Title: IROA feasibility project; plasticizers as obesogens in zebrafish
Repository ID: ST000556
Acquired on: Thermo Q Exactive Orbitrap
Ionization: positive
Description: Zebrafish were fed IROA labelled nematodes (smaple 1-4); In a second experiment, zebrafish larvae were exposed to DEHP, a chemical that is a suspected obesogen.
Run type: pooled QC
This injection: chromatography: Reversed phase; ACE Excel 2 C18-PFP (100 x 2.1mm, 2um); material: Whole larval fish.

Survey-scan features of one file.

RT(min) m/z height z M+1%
9.69 326.127 4.2e5 1 17
9.69 88.023 4.0e5 - -
9.69 341.092 2.0e5 - -
9.69 97.065 2.0e5 - -
9.69 559.246 1.4e5 - -
9.70 143.106 5.0e5 - -
9.70 101.528 1.8e5 - -
9.70 174.569 1.4e5 - -
9.70 113.036 1.3e5 - -
9.70 223.133 2.7e5 1 12
9.71 125.096 6.7e5 1 9
9.71 161.065 3.2e5 2 15
9.71 152.059 2.2e5 2 20
9.71 295.150 1.7e5 1 10
9.71 89.507 1.5e5 - -
9.71 189.112 8.6e5 1 11
9.71 111.541 3.9e5 - -
9.71 255.157 2.2e5 - -
9.71 233.175 1.9e5 1 18
9.72 235.094 1.4e5 - -
9.72 153.091 2.4e5 1 11
9.73 242.174 5.4e5 1 17
9.73 357.126 1.6e5 1 26
9.73 308.182 2.5e5 1 19
9.73 100.029 1.5e5 - -
9.74 155.090 1.6e5 - -
9.74 146.060 5.5e5 - -
9.74 147.062 1.9e5 - -
9.76 177.091 6.6e5 1 12
9.76 89.507 1.7e5 - -
9.76 82.022 1.7e5 - -
9.76 245.137 1.6e5 1 15
9.77 233.078 4.4e5 1 12
9.78 249.109 3.3e5 - -
9.78 211.097 2.4e5 1 12
9.78 135.080 1.9e5 1 10
9.78 227.128 4.6e5 1 13
9.78 100.033 4.4e5 - -
9.78 161.065 1.7e5 2 20
9.78 272.185 1.7e5 1 14
9.78 125.096 4.7e5 1 10
9.78 244.154 2.6e5 1 14
9.78 185.117 2.4e5 1 13
9.78 149.059 2.2e5 1 10
9.78 155.578 1.9e5 2 32
9.78 89.507 1.6e5 - -
9.78 152.059 1.4e5 1 16
9.79 264.180 1.2e6 1 12
9.79 189.112 1.0e6 1 10
9.79 266.127 9.5e5 2 27
9.79 292.212 7.3e5 1 16
9.79 326.127 3.1e5 1 15
9.79 278.196 2.8e5 1 13
9.79 285.109 2.0e5 1 19
9.79 537.262 2.0e5 1 27
9.79 291.118 1.7e5 1 7
9.79 531.247 1.5e5 1 30
9.79 79.018 6.6e5 - -
9.79 111.541 3.4e5 - -
9.79 88.023 3.5e5 - -
9.80 254.058 1.1e6 1 12
9.80 152.107 7.4e5 1 11
9.80 181.122 2.3e5 1 15
9.80 276.042 3.3e5 1 12
9.81 255.210 2.0e5 1 21
9.83 260.185 1.1e6 1 13
9.83 156.559 6.3e5 2 14
9.83 151.112 4.7e5 1 13
9.83 133.101 4.2e5 1 10
9.83 246.169 3.6e5 - -
9.83 179.106 2.4e5 1 12
9.83 147.554 2.3e5 - -
9.83 89.507 1.8e5 - -
9.83 294.101 1.4e5 - -
9.84 464.190 1.6e5 1 19
9.85 205.122 6.4e5 1 12
9.85 172.070 3.5e5 - -
9.85 160.562 3.3e5 2 14
9.85 193.122 1.6e5 1 15
9.85 151.557 1.6e5 2 17
9.85 245.114 1.4e5 - -
9.86 261.109 1.8e5 1 15
9.86 256.154 1.7e5 1 12
9.86 140.068 1.0e6 1 5
9.86 227.128 8.9e5 1 14
9.86 121.101 7.0e5 1 9
9.86 222.101 6.7e5 2 19
9.86 130.065 6.4e5 1 9
9.86 157.122 4.0e5 1 12
9.86 141.554 3.8e5 - -
9.86 182.581 3.6e5 2 18
9.86 148.539 3.1e5 - -
9.86 167.107 2.9e5 1 10
9.86 159.565 2.0e5 - -
9.86 443.194 1.9e5 1 17
9.86 149.096 1.7e5 - -
9.87 150.559 1.2e6 2 14
9.87 249.109 1.1e6 1 14
9.87 225.109 4.6e5 1 11
9.87 282.101 3.4e5 1 13
